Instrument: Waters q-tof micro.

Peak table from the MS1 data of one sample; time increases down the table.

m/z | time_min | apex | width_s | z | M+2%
937.582 | 4.01 | 1.6e3 | 1 | - | -
800.584 | 4.01 | 1.6e3 | 3 | - | -
762.588 | 4.01 | 1.5e3 | 3 | - | -
698.503 | 4.01 | 1.4e3 | 2 | - | -
935.560 | 4.01 | 8.3e3 | 2 | 1 | -
846.537 | 4.01 | 8.1e3 | 11 | 1 | 16
777.610 | 4.01 | 6.8e3 | 3 | - | -
816.557 | 4.01 | 5.8e3 | 7 | - | -
714.555 | 4.01 | 4.9e3 | 2 | - | -
812.546 | 4.01 | 1.9e3 | 2 | 1 | -
620.464 | 4.01 | 1.6e3 | 2 | - | -
789.581 | 4.01 | 1.6e3 | 1 | - | -
655.546 | 4.01 | 1.5e3 | 1 | - | -
909.549 | 4.02 | 7.0e3 | 3 | - | -
776.560 | 4.02 | 1.9e3 | 1 | - | -
754.527 | 4.02 | 3.5e3 | 3 | - | -
812.571 | 4.02 | 1.9e3 | 2 | - | -
807.027 | 4.02 | 4.8e3 | 2 | - | -
864.622 | 4.02 | 4.1e3 | 5 | 1 | -
870.608 | 4.02 | 3.0e3 | 2 | - | -
872.545 | 4.03 | 4.5e3 | 12 | - | -
666.640 | 4.03 | 3.1e3 | 2 | 1 | -
807.484 | 4.03 | 1.7e3 | 2 | - | -
891.642 | 4.03 | 1.5e3 | 3 | - | -
808.494 | 4.03 | 1.4e3 | 3 | - | -
883.534 | 4.03 | 2.2e3 | 3 | - | -
803.625 | 4.03 | 2.2e3 | 4 | - | -
871.598 | 4.03 | 1.7e3 | 2 | - | -
589.512 | 4.03 | 1.4e3 | 1 | - | -
802.523 | 4.03 | 1.4e3 | 1 | 1 | -
769.480 | 4.03 | 1.4e3 | 2 | - | -
791.540 | 4.03 | 6.8e3 | 2 | 1 | -
896.541 | 4.03 | 6.7e3 | 3 | 1 | -
820.509 | 4.03 | 3.0e3 | 3 | - | -
734.504 | 4.03 | 1.6e3 | 2 | - | -
908.615 | 4.04 | 3.0e3 | 3 | - | -
790.572 | 4.04 | 8.3e3 | 2 | - | -
906.593 | 4.04 | 2.7e3 | 1 | - | -
832.854 | 4.05 | 1.4e3 | 1 | - | -
923.555 | 4.05 | 2.9e3 | 4 | - | -
769.495 | 4.05 | 2.2e3 | 4 | - | -
714.509 | 4.05 | 9.6e3 | 3 | 1 | -
913.578 | 4.06 | 9.5e3 | 6 | 1 | -
768.566 | 4.06 | 4.1e3 | 2 | - | -
878.577 | 4.06 | 3.7e3 | 3 | - | -
722.581 | 4.06 | 1.9e3 | 2 | 1 | -
747.553 | 4.06 | 5.2e3 | 3 | - | -
862.551 | 4.06 | 4.2e3 | 2 | 1 | -
768.491 | 4.06 | 4.1e3 | 4 | - | -
786.588 | 4.06 | 3.0e3 | 2 | 1 | -
734.513 | 4.06 | 2.2e3 | 2 | - | -
834.513 | 4.06 | 1.5e3 | 8 | - | -
812.585 | 4.06 | 1.4e3 | 1 | - | -
861.551 | 4.06 | 8.7e3 | 3 | 1 | -
930.606 | 4.06 | 6.5e3 | 6 | 1 | 24
772.517 | 4.06 | 3.0e3 | 4 | - | -
890.636 | 4.06 | 2.6e3 | 6 | - | -
726.509 | 4.06 | 2.5e3 | 3 | 1 | -
589.519 | 4.06 | 2.1e3 | 4 | 1 | -
1181.778 | 4.06 | 1.9e3 | 1 | 1 | -
599.502 | 4.06 | 1.7e3 | 4 | - | -
800.572 | 4.06 | 1.6e3 | 1 | - | -
912.573 | 4.06 | 1.4e3 | 1 | - | -
922.556 | 4.07 | 4.1e3 | 5 | - | -
842.569 | 4.07 | 2.2e3 | 1 | - | -
836.533 | 4.07 | 1.9e3 | 2 | - | -
754.568 | 4.07 | 1.7e3 | 2 | - | -
819.610 | 4.07 | 1.4e3 | 1 | - | -
779.579 | 4.07 | 8.5e3 | 2 | - | -
686.556 | 4.07 | 3.5e3 | 3 | 1 | -
822.591 | 4.07 | 3.0e3 | 8 | - | -
910.544 | 4.07 | 2.9e3 | 5 | - | -
915.587 | 4.07 | 2.0e3 | 6 | - | -
848.545 | 4.07 | 2.0e3 | 6 | - | -
669.545 | 4.07 | 1.9e3 | 2 | - | -
773.520 | 4.07 | 1.4e3 | 2 | - | -
556.531 | 4.08 | 6.2e3 | 3 | 1 | -
668.545 | 4.08 | 4.3e3 | 2 | 1 | -
795.511 | 4.08 | 2.7e3 | 3 | - | -
911.572 | 4.08 | 2.4e3 | 1 | - | -
787.538 | 4.08 | 2.1e3 | 2 | - | -
890.575 | 4.08 | 2.0e3 | 1 | - | -
371.357 | 4.08 | 1.7e3 | 2 | - | -
761.522 | 4.08 | 1.6e3 | 3 | - | -
729.550 | 4.08 | 1.6e3 | 2 | - | -
760.569 | 4.08 | 2.8e3 | 3 | - | -
676.488 | 4.08 | 2.4e3 | 3 | 1 | -
847.597 | 4.08 | 2.3e3 | 3 | - | -
798.540 | 4.08 | 1.9e3 | 3 | - | -
754.580 | 4.08 | 1.7e3 | 2 | - | -
719.572 | 4.08 | 8.3e3 | 2 | - | -
793.543 | 4.08 | 3.7e3 | 2 | - | -
846.611 | 4.08 | 3.3e3 | 2 | 1 | 25
817.565 | 4.08 | 2.9e3 | 5 | - | -
831.697 | 4.08 | 1.9e3 | 3 | - | -
808.505 | 4.08 | 1.6e3 | 5 | - | -
810.516 | 4.08 | 1.6e3 | 5 | - | -
848.568 | 4.08 | 1.4e3 | 2 | - | -
819.597 | 4.09 | 2.0e3 | 3 | - | -
800.547 | 4.09 | 1.9e3 | 3 | - | -
161.133 | 4.09 | 1.6e3 | 4 | - | -
812.611 | 4.09 | 1.6e3 | 5 | - | -
818.608 | 4.09 | 4.1e3 | 3 | - | -
794.501 | 4.09 | 3.4e3 | 5 | - | -
712.526 | 4.09 | 2.9e3 | 2 | 1 | -
672.504 | 4.09 | 1.7e3 | 2 | - | -
860.529 | 4.09 | 1.5e3 | 3 | - | -
338.342 | 4.10 | 3.1e3 | 7 | - | -
750.591 | 4.10 | 2.5e3 | 3 | - | -
842.562 | 4.10 | 2.0e3 | 3 | - | -
815.573 | 4.10 | 1.8e3 | 2 | - | -
702.532 | 4.10 | 1.0e4 | 3 | - | -
715.572 | 4.10 | 2.8e3 | 2 | - | -
607.388 | 4.10 | 1.9e3 | 2 | - | -
703.502 | 4.10 | 1.8e3 | 3 | - | -
840.611 | 4.10 | 1.7e3 | 2 | - | -
727.567 | 4.10 | 1.7e3 | 2 | - | -
738.541 | 4.10 | 5.2e3 | 3 | - | -
722.577 | 4.10 | 2.3e3 | 3 | - | -
417.159 | 4.11 | 2.2e3 | 2 | - | -
796.517 | 4.11 | 1.8e3 | 3 | - | -
747.578 | 4.11 | 1.5e3 | 2 | - | -
829.671 | 4.11 | 1.4e3 | 2 | - | -
605.316 | 4.11 | 8.2e3 | 2 | 1 | 8
762.600 | 4.11 | 4.6e3 | 4 | 1 | -
821.523 | 4.11 | 2.7e3 | 4 | 1 | -
861.613 | 4.11 | 2.0e3 | 3 | - | -
712.520 | 4.11 | 1.4e3 | 2 | - | -
723.571 | 4.11 | 1.4e3 | 1 | - | -
708.265 | 4.11 | 6.1e3 | 3 | 1 | 49
812.542 | 4.11 | 3.9e3 | 4 | 1 | -
713.555 | 4.11 | 3.4e3 | 2 | 1 | -
898.556 | 4.11 | 2.6e3 | 8 | - | -
739.541 | 4.11 | 2.4e3 | 4 | - | -
191.179 | 4.12 | 2.7e3 | 2 | - | -
882.594 | 4.12 | 2.2e3 | 8 | - | -
787.533 | 4.12 | 2.0e3 | 2 | - | -
622.479 | 4.12 | 1.4e3 | 3 | - | -
781.552 | 4.12 | 1.8e3 | 3 | - | -
688.521 | 4.12 | 1.8e3 | 2 | - | -
861.533 | 4.12 | 1.5e3 | 3 | - | -
743.577 | 4.12 | 7.0e3 | 6 | - | -
847.547 | 4.12 | 4.2e3 | 4 | - | -
409.383 | 4.12 | 3.8e3 | 3 | 1 | -
899.553 | 4.12 | 1.5e3 | 3 | - | -
881.591 | 4.13 | 5.3e3 | 8 | - | -
896.565 | 4.13 | 2.4e3 | 1 | - | -
736.518 | 4.13 | 2.1e3 | 2 | - | -
762.518 | 4.13 | 1.4e3 | 3 | - | -
778.612 | 4.13 | 1.6e3 | 2 | - | -
811.526 | 4.13 | 1.5e3 | 3 | - | -
861.562 | 4.13 | 1.5e3 | 1 | - | -
858.516 | 4.13 | 1.4e3 | 3 | - | -
615.533 | 4.13 | 4.0e3 | 3 | 1 | -
750.555 | 4.13 | 3.8e3 | 3 | 1 | -
822.530 | 4.13 | 2.1e3 | 1 | 1 | -
818.564 | 4.13 | 1.7e3 | 4 | - | -
848.533 | 4.13 | 1.6e3 | 1 | - | -
814.571 | 4.14 | 4.5e3 | 4 | 1 | -
678.543 | 4.14 | 3.1e3 | 4 | - | -
859.526 | 4.14 | 3.1e3 | 3 | 1 | -
779.534 | 4.14 | 3.0e3 | 2 | - | -
761.525 | 4.14 | 2.1e3 | 3 | - | -
818.551 | 4.14 | 1.7e3 | 6 | - | -
747.560 | 4.14 | 1.6e3 | 2 | - | -
906.585 | 4.14 | 1.4e3 | 1 | - | -
735.517 | 4.14 | 7.8e3 | 2 | - | -
551.503 | 4.14 | 5.4e3 | 3 | 1 | -
857.574 | 4.14 | 2.0e3 | 3 | - | -
770.497 | 4.14 | 1.8e3 | 3 | - | -
875.555 | 4.14 | 1.8e3 | 3 | - | -
798.581 | 4.14 | 1.7e3 | 2 | - | -
846.613 | 4.14 | 1.6e3 | 2 | - | -
857.605 | 4.14 | 1.4e3 | 3 | - | -
586.439 | 4.15 | 7.2e3 | 2 | 1 | -
720.546 | 4.15 | 3.1e3 | 3 | 1 | -
760.513 | 4.15 | 2.8e3 | 5 | - | -
774.536 | 4.15 | 2.7e3 | 9 | 1 | -
679.554 | 4.15 | 2.7e3 | 4 | - | -
885.545 | 4.15 | 2.5e3 | 5 | 1 | -
776.575 | 4.15 | 2.0e3 | 1 | - | -
822.517 | 4.15 | 2.0e3 | 2 | - | -
817.589 | 4.15 | 1.5e3 | 3 | - | -
812.528 | 4.15 | 6.8e3 | 3 | 1 | -
676.526 | 4.15 | 3.4e3 | 2 | 1 | -
796.504 | 4.15 | 1.6e3 | 3 | 1 | -
625.521 | 4.15 | 1.4e3 | 2 | - | -
880.589 | 4.16 | 1.0e4 | 8 | - | -
752.555 | 4.16 | 7.9e3 | 2 | 1 | -
786.505 | 4.16 | 4.7e3 | 2 | 1 | -
744.483 | 4.16 | 3.4e3 | 2 | - | -
714.506 | 4.17 | 4.2e3 | 1 | - | -
624.504 | 4.17 | 3.2e3 | 2 | - | -
641.547 | 4.17 | 1.8e3 | 1 | 1 | -
341.305 | 4.17 | 5.0e3 | 3 | - | -
930.607 | 4.17 | 9.7e3 | 3 | 1 | 28
649.519 | 4.17 | 6.1e3 | 3 | 1 | -
816.558 | 4.17 | 5.3e3 | 3 | 1 | -
645.547 | 4.17 | 1.9e3 | 2 | 1 | -
583.322 | 4.18 | 3.0e3 | 3 | - | -
816.553 | 4.18 | 5.7e3 | 3 | 1 | -
269.226 | 4.18 | 1.8e3 | 2 | - | -
797.619 | 4.19 | 2.4e3 | 2 | - | -
707.316 | 4.19 | 1.8e3 | 2 | - | -
891.570 | 4.19 | 1.5e3 | 2 | - | -
707.171 | 4.19 | 3.9e3 | 2 | - | -
707.032 | 4.19 | 3.4e3 | 1 | - | -
772.569 | 4.19 | 2.3e3 | 1 | - | -
707.463 | 4.19 | 1.8e3 | 2 | - | -
685.563 | 4.20 | 3.0e3 | 3 | - | -
704.706 | 4.20 | 1.9e3 | 1 | - | -
371.265 | 4.20 | 1.5e3 | 3 | 2 | -
862.626 | 4.20 | 7.8e3 | 3 | 1 | 17
705.350 | 4.20 | 3.5e3 | 2 | - | -
705.492 | 4.20 | 2.4e3 | 3 | - | -
797.588 | 4.20 | 6.7e3 | 8 | 1 | -
704.356 | 4.20 | 2.7e3 | 2 | - | -
847.610 | 4.20 | 1.4e3 | 2 | - | -
702.507 | 4.21 | 1.8e3 | 1 | - | -
704.636 | 4.21 | 4.5e3 | 2 | - | -
685.572 | 4.21 | 2.6e3 | 2 | - | -
748.529 | 4.21 | 1.0e4 | 7 | - | -
690.543 | 4.21 | 3.3e3 | 4 | - | -
704.505 | 4.21 | 2.1e3 | 2 | 3 | -
185.077 | 4.22 | 4.2e3 | 4 | - | -
885.612 | 4.22 | 1.5e3 | 2 | - | -
492.477 | 4.22 | 5.7e3 | 3 | 1 | -
786.583 | 4.22 | 5.4e3 | 3 | - | -
863.648 | 4.22 | 1.9e3 | 2 | - | -
733.482 | 4.22 | 1.8e3 | 10 | - | -
782.824 | 4.22 | 1.5e3 | 2 | - | -
804.553 | 4.22 | 8.1e3 | 3 | 1 | -
742.569 | 4.22 | 4.5e3 | 2 | - | -
691.551 | 4.22 | 1.8e3 | 2 | - | -
782.864 | 4.22 | 1.7e3 | 2 | - | -
715.511 | 4.22 | 1.5e3 | 5 | - | -
732.201 | 4.22 | 1.4e3 | 1 | - | -
641.549 | 4.22 | 1.4e3 | 4 | - | -
792.594 | 4.24 | 4.3e3 | 3 | - | -
733.352 | 4.24 | 2.8e3 | 2 | 2 | -
728.548 | 4.24 | 2.1e3 | 2 | - | -
858.587 | 4.24 | 1.6e3 | 2 | - | -
856.574 | 4.24 | 1.6e3 | 2 | 1 | -
734.353 | 4.24 | 8.5e3 | 1 | - | -
734.285 | 4.24 | 1.5e3 | 1 | - | -
816.611 | 4.24 | 2.0e3 | 1 | - | -
741.517 | 4.24 | 1.8e3 | 2 | - | -
732.260 | 4.24 | 1.5e3 | 2 | - | -
714.506 | 4.25 | 3.0e3 | 3 | - | -
752.529 | 4.25 | 2.2e3 | 1 | - | -
733.283 | 4.25 | 1.5e3 | 4 | - | -
831.572 | 4.25 | 5.4e3 | 3 | 1 | -
717.565 | 4.26 | 5.0e3 | 6 | - | -
742.573 | 4.26 | 7.9e3 | 5 | - | -
758.631 | 4.26 | 6.3e3 | 4 | - | -
760.388 | 4.26 | 1.6e3 | 3 | - | -
830.568 | 4.26 | 9.0e3 | 6 | - | -
759.230 | 4.26 | 3.5e3 | 2 | - | -
758.476 | 4.26 | 3.5e3 | 3 | - | -
856.585 | 4.26 | 2.2e3 | 4 | 1 | -
759.082 | 4.27 | 5.0e3 | 1 | - | -
339.290 | 4.27 | 2.0e3 | 3 | - | -
759.378 | 4.27 | 1.9e3 | 3 | 2 | -
762.582 | 4.27 | 1.0e4 | 8 | - | -
551.504 | 4.27 | 8.3e3 | 3 | 1 | -
536.503 | 4.27 | 7.6e3 | 2 | 1 | 9
630.553 | 4.27 | 5.7e3 | 6 | - | -
796.522 | 4.27 | 5.4e3 | 4 | 1 | -
769.582 | 4.27 | 1.7e3 | 3 | - | -
500.481 | 4.27 | 1.4e3 | 2 | - | -
771.516 | 4.27 | 8.7e3 | 3 | - | -
793.582 | 4.27 | 5.3e3 | 2 | 1 | -
313.272 | 4.27 | 1.8e3 | 2 | - | -
837.628 | 4.28 | 1.9e3 | 2 | - | -
768.572 | 4.28 | 6.7e3 | 3 | - | -
774.545 | 4.28 | 2.9e3 | 3 | - | -
806.603 | 4.28 | 2.4e3 | 3 | 1 | -
605.542 | 4.29 | 4.0e3 | 4 | 1 | -
718.561 | 4.29 | 1.9e3 | 3 | - | -
805.549 | 4.29 | 1.6e3 | 4 | - | -
859.604 | 4.29 | 1.6e3 | 3 | - | -
732.616 | 4.29 | 5.8e3 | 8 | - | -
743.576 | 4.29 | 3.3e3 | 6 | - | -
881.595 | 4.29 | 2.8e3 | 3 | - | -
715.555 | 4.29 | 2.1e3 | 1 | - | -
848.527 | 4.29 | 1.6e3 | 3 | - | -
732.473 | 4.29 | 2.9e3 | 2 | - | -
775.550 | 4.29 | 2.8e3 | 4 | - | -
798.603 | 4.29 | 2.5e3 | 2 | - | -
885.548 | 4.29 | 2.2e3 | 2 | 1 | -
856.585 | 4.29 | 2.2e3 | 2 | - | -
770.511 | 4.30 | 8.0e3 | 3 | - | -
772.521 | 4.30 | 3.9e3 | 3 | - | -
702.539 | 4.30 | 2.7e3 | 2 | - | -
812.546 | 4.30 | 4.8e3 | 9 | 1 | 21
1146.829 | 4.30 | 2.8e3 | 5 | 2 | -
858.603 | 4.30 | 2.6e3 | 3 | - | -
1133.825 | 4.30 | 2.2e3 | 4 | 2 | -
730.578 | 4.30 | 9.2e3 | 3 | 1 | -
661.528 | 4.30 | 2.7e3 | 2 | - | -
865.571 | 4.30 | 2.6e3 | 3 | - | -
823.540 | 4.30 | 1.7e3 | 2 | - | -
882.600 | 4.30 | 1.5e3 | 1 | - | -
714.541 | 4.31 | 5.8e3 | 3 | 1 | -
718.547 | 4.31 | 3.1e3 | 2 | - | -
798.585 | 4.31 | 2.4e3 | 5 | 1 | -
698.516 | 4.31 | 1.4e3 | 4 | - | -
884.618 | 4.31 | 6.8e3 | 3 | 1 | 19
817.554 | 4.31 | 3.2e3 | 3 | - | -
1146.337 | 4.31 | 2.9e3 | 2 | - | -
901.585 | 4.31 | 1.5e3 | 1 | - | -
771.585 | 4.31 | 2.5e3 | 2 | - | -
763.578 | 4.31 | 1.7e3 | 5 | - | -
613.559 | 4.31 | 1.6e3 | 2 | - | -
777.553 | 4.31 | 1.5e3 | 3 | - | -
846.602 | 4.32 | 9.3e3 | 3 | 1 | 20
639.571 | 4.32 | 2.6e3 | 3 | - | -
899.605 | 4.32 | 1.8e3 | 3 | 1 | -
1146.327 | 4.32 | 1.7e3 | 3 | - | -
733.058 | 4.32 | 4.4e3 | 3 | - | -
733.203 | 4.32 | 3.1e3 | 4 | - | -
757.547 | 4.32 | 2.4e3 | 2 | - | -
789.552 | 4.32 | 2.2e3 | 3 | - | -
1159.328 | 4.32 | 1.8e3 | 4 | 1 | -
733.993 | 4.32 | 1.5e3 | 5 | - | -
1147.835 | 4.32 | 1.4e3 | 4 | - | -
640.588 | 4.34 | 7.3e3 | 3 | - | -
840.567 | 4.34 | 2.4e3 | 3 | - | -
875.572 | 4.34 | 2.2e3 | 4 | 1 | -
842.563 | 4.34 | 1.9e3 | 2 | - | -
732.397 | 4.34 | 1.9e3 | 2 | - | -
760.490 | 4.34 | 1.8e3 | 2 | - | -
732.930 | 4.34 | 1.8e3 | 4 | - | -
710.514 | 4.34 | 1.2e4 | 3 | 1 | 13
759.085 | 4.34 | 7.9e3 | 3 | - | -
615.536 | 4.34 | 5.7e3 | 3 | 1 | 16
759.231 | 4.34 | 5.2e3 | 3 | - | -
598.489 | 4.34 | 4.4e3 | 3 | - | -
737.570 | 4.34 | 2.6e3 | 2 | - | -
760.392 | 4.34 | 2.1e3 | 3 | - | -
759.876 | 4.34 | 1.8e3 | 3 | - | -
759.682 | 4.34 | 1.4e3 | 2 | 3 | -
736.518 | 4.34 | 4.3e3 | 5 | - | -
822.525 | 4.34 | 1.6e3 | 3 | - | -
523.473 | 4.34 | 1.5e3 | 3 | - | -
664.493 | 4.35 | 7.1e3 | 3 | 1 | -
790.539 | 4.35 | 5.0e3 | 1 | - | -
821.608 | 4.35 | 4.4e3 | 4 | - | -
814.538 | 4.35 | 3.0e3 | 2 | - | -
763.591 | 4.35 | 1.8e3 | 4 | - | -
1159.829 | 4.35 | 1.7e3 | 4 | - | -
736.581 | 4.35 | 9.6e3 | 3 | - | -
759.482 | 4.35 | 1.9e3 | 2 | - | -
737.528 | 4.36 | 2.6e3 | 4 | - | -
651.535 | 4.36 | 5.4e3 | 4 | 1 | -
778.542 | 4.36 | 4.1e3 | 3 | 1 | -
837.620 | 4.36 | 2.5e3 | 4 | - | -
791.552 | 4.36 | 2.2e3 | 3 | - | -
784.870 | 4.37 | 1.2e4 | 2 | - | -
763.533 | 4.37 | 7.6e3 | 15 | - | -
730.569 | 4.37 | 3.8e3 | 2 | - | -
666.607 | 4.37 | 1.9e3 | 2 | - | -
816.569 | 4.37 | 3.8e3 | 3 | - | -
785.038 | 4.37 | 3.3e3 | 2 | - | -
652.533 | 4.37 | 1.9e3 | 3 | - | -
738.495 | 4.37 | 1.4e3 | 1 | - | -
771.573 | 4.38 | 8.3e3 | 6 | - | -
737.583 | 4.38 | 3.1e3 | 3 | - | -
795.551 | 4.38 | 2.5e3 | 2 | - | -
842.631 | 4.38 | 1.8e3 | 1 | - | -
724.557 | 4.38 | 2.0e3 | 2 | - | -
549.489 | 4.39 | 1.2e4 | 3 | 1 | 9
814.562 | 4.39 | 8.7e3 | 3 | 1 | -
789.536 | 4.39 | 9.6e3 | 5 | 1 | -
840.583 | 4.39 | 4.0e3 | 3 | 1 | -
712.495 | 4.39 | 2.9e3 | 3 | - | -
816.544 | 4.39 | 1.5e3 | 2 | - | -
628.530 | 4.40 | 1.5e3 | 2 | - | -
738.504 | 4.40 | 6.8e3 | 2 | - | -
719.530 | 4.40 | 3.2e3 | 3 | - | -
718.586 | 4.40 | 9.8e3 | 3 | - | -
653.551 | 4.40 | 7.6e3 | 3 | 1 | -
764.536 | 4.40 | 2.3e3 | 3 | - | -
738.517 | 4.41 | 1.1e4 | 3 | 1 | -
830.569 | 4.41 | 5.3e3 | 2 | 1 | -
815.551 | 4.41 | 2.4e3 | 2 | - | -
930.608 | 4.41 | 1.9e3 | 2 | 1 | -
856.594 | 4.41 | 1.7e3 | 2 | - | -
736.531 | 4.41 | 4.6e3 | 4 | - | -
913.580 | 4.41 | 3.2e3 | 3 | 1 | -
864.633 | 4.41 | 2.5e3 | 2 | 1 | -
844.605 | 4.41 | 1.5e3 | 4 | - | -
729.587 | 4.41 | 7.8e3 | 3 | - | -
731.580 | 4.41 | 4.6e3 | 4 | - | -
756.581 | 4.41 | 2.8e3 | 3 | 1 | -
848.549 | 4.41 | 1.4e3 | 1 | - | -
856.580 | 4.42 | 2.3e3 | 4 | - | -
719.590 | 4.42 | 3.0e3 | 3 | - | -
724.545 | 4.42 | 1.4e3 | 2 | - | -
518.494 | 4.43 | 6.0e3 | 3 | 1 | -
